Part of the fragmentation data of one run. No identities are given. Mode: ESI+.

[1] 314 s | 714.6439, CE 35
260.1064   6
653.8576   5
653.9575   9
654.0576   9
654.1583   10
654.2578   7
654.3586   6
682.6326   5
712.9809   5
713.0639   6
714.6462   100

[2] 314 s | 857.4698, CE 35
260.1070   4
682.6357   2
725.9312   3
789.9792   3
790.4807   3
817.0731   3
817.1976   5
817.3229   6
817.4482   7
817.5732   5
817.6982   3
851.6681   3
852.8699   3
855.6726   4
855.7737   5
855.8740   5
857.4740   100

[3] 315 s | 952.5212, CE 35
260.1070   3
725.9313   2
790.4808   2
913.7028   2
913.9041   2
933.6543   2
933.7974   2
933.9398   3
934.0846   2
934.2258   2
945.9672   2
946.1849   2
946.2986   2
946.5242   2
947.5259   2
947.6356   4
947.7433   2
947.8589   2
947.9644   2
948.9622   2
950.4135   2
950.6375   4
950.7494   4
950.8621   6
950.9733   3
952.5270   100

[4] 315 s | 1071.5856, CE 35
178.2864   3
260.1072   3
373.1917   1
1064.3389   2
1064.5946   2
1064.8455   2
1066.2131   2
1069.2130   2
1069.3385   3
1069.4639   3
1069.5911   4
1069.7144   2
1069.8427   2
1071.5900   100

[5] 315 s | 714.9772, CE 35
260.1067   15
653.8584   13
653.9584   22
654.0583   27
654.1594   25
654.2602   11
654.3591   12
713.0637   13
713.1481   17
713.2292   22
713.3116   18
713.3970   19
714.9742   100

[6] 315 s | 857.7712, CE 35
178.2849   9
260.1069   7
725.9302   8
789.9788   7
790.4797   5
817.0712   6
817.1954   7
817.3223   11
817.4472   13
817.5729   7
853.0681   6
855.5721   10
855.6717   10
855.7750   7
855.8747   5
855.9718   5
857.7721   100

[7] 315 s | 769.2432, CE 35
178.2862   5
653.8737   3
654.1245   3
668.9088   3
678.3865   3
713.7257   4
713.8371   9
713.9493   9
714.0610   7
714.1725   7
765.1513   4
765.3293   3
767.4217   4
767.5161   4
767.6047   5
767.6970   5
769.2443   100

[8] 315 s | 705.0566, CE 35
260.1073   10
642.4548   7
642.5558   9
642.6561   15
642.7562   17
642.8554   7
642.9560   10
653.8727   6
654.1264   6
669.4113   7
705.0609   100

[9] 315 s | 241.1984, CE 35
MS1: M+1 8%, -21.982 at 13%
59.0310   3
75.0260   74
93.0366   100
115.0574   9
213.1670   6
241.1988   45

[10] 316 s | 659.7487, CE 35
178.2848   35
260.1070   12
602.3484   15
602.6827   17
635.7062   12
653.8590   30
653.9594   24
654.0590   51
654.1600   47
654.2601   46
654.3607   31
655.2858   12
656.3663   13
657.1324   13
658.2114   16
659.7509   100

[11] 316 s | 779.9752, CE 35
260.1070   21
682.6359   13
725.9312   16
726.5097   28
726.6211   33
726.7323   29
726.8435   31
726.9478   14
727.0660   14
774.2469   13
777.8848   15
777.9759   13
778.0673   17
778.1584   17
778.2494   15
778.3394   13
778.4322   12
779.9753   100

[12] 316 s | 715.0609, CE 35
178.2831   64
260.1068   51
546.3090   41
653.9586   64
654.0605   48
654.1609   40
654.2595   51
654.3606   50
709.8931   37
713.1446   49
713.2296   86
713.3947   52
715.0613   100

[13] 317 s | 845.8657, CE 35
178.2836   4
260.1070   7
654.1262   5
802.9392   8
803.0671   15
803.1934   10
803.3154   6
816.9453   5
840.0621   6
840.1622   4
841.4647   4
841.7684   5
844.0610   5
844.2675   6
845.8690   100

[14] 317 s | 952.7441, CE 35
178.2864   7
260.1070   4
790.4800   2
913.5029   2
913.7014   3
933.6476   2
933.9396   3
934.0835   3
944.4083   3
945.8487   2
946.0686   3
946.2983   4
947.3047   2
947.4097   2
947.5207   4
947.6345   2
947.9678   3
950.5267   5
950.6359   6
950.7456   6
950.8552   3
950.9689   4
951.0798   3
952.7477   100

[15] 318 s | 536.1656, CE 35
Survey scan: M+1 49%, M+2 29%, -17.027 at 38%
73.0466   14
91.0572   6
149.0448   29
167.0552   16
221.0844   4
223.0640   4
225.0431   6
239.0952   6
281.0513   35
283.0311   7
297.0826   3
299.0621   100
344.9770   22
359.0284   9
415.0374   19
503.1085   30
519.1399   13
536.1662   5

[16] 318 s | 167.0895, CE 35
56.9648   9
79.0542   3
84.9597   78
94.0732   3
102.9703   11
104.0576   21
107.0856   3
121.0842   100

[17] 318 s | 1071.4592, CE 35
260.1073   3
373.1919   2
909.8478   4
1017.5751   2
1059.0830   2
1064.5848   3
1064.8483   3
1065.7234   4
1066.0831   3
1067.7158   3
1067.8417   2
1069.2144   3
1069.4583   3
1069.5886   7
1069.8270   2
1071.4633   100

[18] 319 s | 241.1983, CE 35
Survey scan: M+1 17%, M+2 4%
75.0259   84
93.0365   100
95.0854   3
115.0572   10
116.0526   4
213.1670   8
241.1985   45

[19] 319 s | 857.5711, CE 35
178.2865   17
260.1072   4
602.6823   3
789.9750   2
790.4825   3
817.0718   4
817.1948   6
817.3220   3
817.4481   3
817.5718   6
817.6985   4
817.8247   5
850.0651   3
851.5682   4
851.6638   3
852.8720   3
855.4709   2
855.5717   4
855.9650   4
857.5734   100

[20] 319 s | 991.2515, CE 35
178.2854   33
593.3172   62
593.8188   31
594.3198   17
691.3783   10
691.8797   11
828.4614   11
982.3729   9
983.1289   8
985.4366   11
985.6923   11
986.4875   9
986.6946   10
987.1775   9
987.4209   17
987.5417   10
987.6298   12
987.8671   11
988.0515   13
988.2073   10
988.7482   19
988.8683   17
991.2459   100

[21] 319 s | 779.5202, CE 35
260.1071   5
678.7205   5
682.6362   4
726.5104   7
726.6213   14
726.7321   7
726.8453   6
739.0673   4
774.4252   4
775.3454   4
775.4310   6
777.9756   6
779.5227   100

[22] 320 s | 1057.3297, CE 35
178.2777   8
178.2876   30
593.3193   16
593.8219   9
594.3212   6
691.3799   6
1042.0583   8
1042.8583   7
1046.3348   7
1050.7928   9
1054.1899   7
1055.3411   7
1055.7289   7
1057.3335   100

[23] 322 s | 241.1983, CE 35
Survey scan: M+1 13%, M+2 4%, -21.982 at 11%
75.0260   62
77.0416   4
93.0365   100
95.0854   4
115.0574   10
116.0526   8
213.1670   6
241.1986   41

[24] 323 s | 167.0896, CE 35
56.9647   11
79.0541   4
84.9596   100
102.9702   15
104.0575   16
107.0854   3
120.9809   4
121.0841   76
125.9862   4

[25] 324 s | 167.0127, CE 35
56.9648   12
79.0541   3
84.9597   100
102.9703   16
104.0576   16
109.0648   4
120.9808   4
121.0842   73
125.9864   4

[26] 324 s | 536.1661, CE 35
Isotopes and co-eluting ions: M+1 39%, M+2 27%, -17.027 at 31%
73.0467   11
91.0572   10
149.0448   28
167.0554   17
221.0846   4
223.0635   6
225.0431   7
239.0955   5
281.0514   35
283.0304   6
299.0622   100
341.0185   3
344.9771   21
359.0287   8
415.0372   20
503.1082   26
519.1386   6
536.1636   4

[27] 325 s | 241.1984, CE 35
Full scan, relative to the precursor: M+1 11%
62.9896   3
75.0260   76
93.0366   100
115.0573   9
116.0526   4
213.1671   7
241.1986   39

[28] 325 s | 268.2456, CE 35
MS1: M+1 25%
59.0311   22
61.0104   7
63.0024   4
73.0468   17
75.0260   29
75.0354   5
77.0417   24
79.0209   9
79.0370   4
87.0622   4
91.0573   35
93.0366   29
97.0921   4
97.1012   5
105.0731   12
109.0686   3
119.0888   6
136.0618   100
175.1515   4
224.9672   4
227.2195   10
245.2303   21

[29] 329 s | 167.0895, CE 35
56.9647   11
79.0542   4
84.9597   100
102.9703   16
104.0576   14
107.0856   4
121.0842   67
125.9863   3

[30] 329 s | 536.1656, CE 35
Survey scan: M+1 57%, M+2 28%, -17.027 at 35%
73.0468   22
81.9398   8
91.0574   11
97.9925   9
149.0452   37
150.0443   11
167.0558   28
281.0520   37
282.0525   39
299.0628   96
300.0635   100
308.0922   10
332.8516   8
344.9776   17
345.9777   26
360.0289   13
370.0288   9
416.0396   29
435.4798   9
504.1112   49
513.8127   8
520.1407   14

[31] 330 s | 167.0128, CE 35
56.9648   13
79.0542   4
84.9597   100
102.9703   15
104.0576   13
107.0856   4
109.0648   3
121.0843   71
125.9864   4

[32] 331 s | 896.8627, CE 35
178.2832   6
315.1671   5
643.3627   8
643.8642   10
695.1827   4
695.5844   4
790.9404   5
865.4103   5
869.2225   4
872.6793   4
889.6570   7
892.4661   5
892.6819   5
893.6523   7
894.9595   6
895.0622   5
895.1620   11
895.2695   5
896.8646   100

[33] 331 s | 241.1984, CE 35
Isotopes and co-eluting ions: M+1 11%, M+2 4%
75.0260   77
93.0365   100
115.0573   10
213.1669   6
241.1987   40

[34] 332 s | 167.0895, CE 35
56.9648   11
79.0542   4
84.9597   100
102.9703   13
104.0577   13
107.0855   3
121.0843   69
125.9864   4

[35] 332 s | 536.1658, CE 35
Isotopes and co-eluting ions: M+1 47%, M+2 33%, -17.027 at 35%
73.0466   9
91.0573   6
149.0449   27
167.0553   22
221.0842   6
223.0640   5
225.0431   6
239.0952   6
281.0513   38
283.0305   7
299.0621   100
341.0177   4
344.9768   22
359.0287   12
415.0375   19
503.1079   26
519.1404   9
536.1667   5

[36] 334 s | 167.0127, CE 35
56.9647   12
79.0541   4
84.9596   100
102.9702   13
104.0575   15
107.0855   4
120.9810   3
121.0841   75
125.9862   4

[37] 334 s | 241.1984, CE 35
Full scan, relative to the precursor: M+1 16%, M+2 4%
67.0542   3
75.0261   81
77.0417   4
93.0366   100
115.0574   8
119.0523   4
213.1673   5
241.1990   39

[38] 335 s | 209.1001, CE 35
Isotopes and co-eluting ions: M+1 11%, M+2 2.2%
104.0575   5
121.0842   100
163.0949   5
167.0897   14

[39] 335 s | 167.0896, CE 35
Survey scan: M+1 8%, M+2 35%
56.9647   6
79.0541   3
84.9596   60
102.9702   9
104.0575   21
121.0841   100

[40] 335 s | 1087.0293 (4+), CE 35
364.1503   6
392.1456   11
461.1674   3
544.2045   10
562.2142   7
661.2839   21
662.2867   10
679.2949   5
784.4540   3
784.9581   3
916.9582   3
917.4606   7
1087.0337   20
1151.9147   4
1157.9124   6
1184.6011   5
1184.9315   5
1189.9260   3
1190.2583   9
1190.5944   15
1190.9276   9
1216.9429   4
1222.2788   43
1222.6134   79
1222.9471   100
1223.2817   57
1223.6140   15
1223.9447   6
1255.9658   4
1256.3047   4
1736.3622   3

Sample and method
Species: Homo sapiens
Acquired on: Thermo Orbitrap Fusion Lumos Tribrid
Method: reversed-phase positive mode
Clinical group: leukemia
Material: pre-infusion CD19 CAR-T cells
Sample: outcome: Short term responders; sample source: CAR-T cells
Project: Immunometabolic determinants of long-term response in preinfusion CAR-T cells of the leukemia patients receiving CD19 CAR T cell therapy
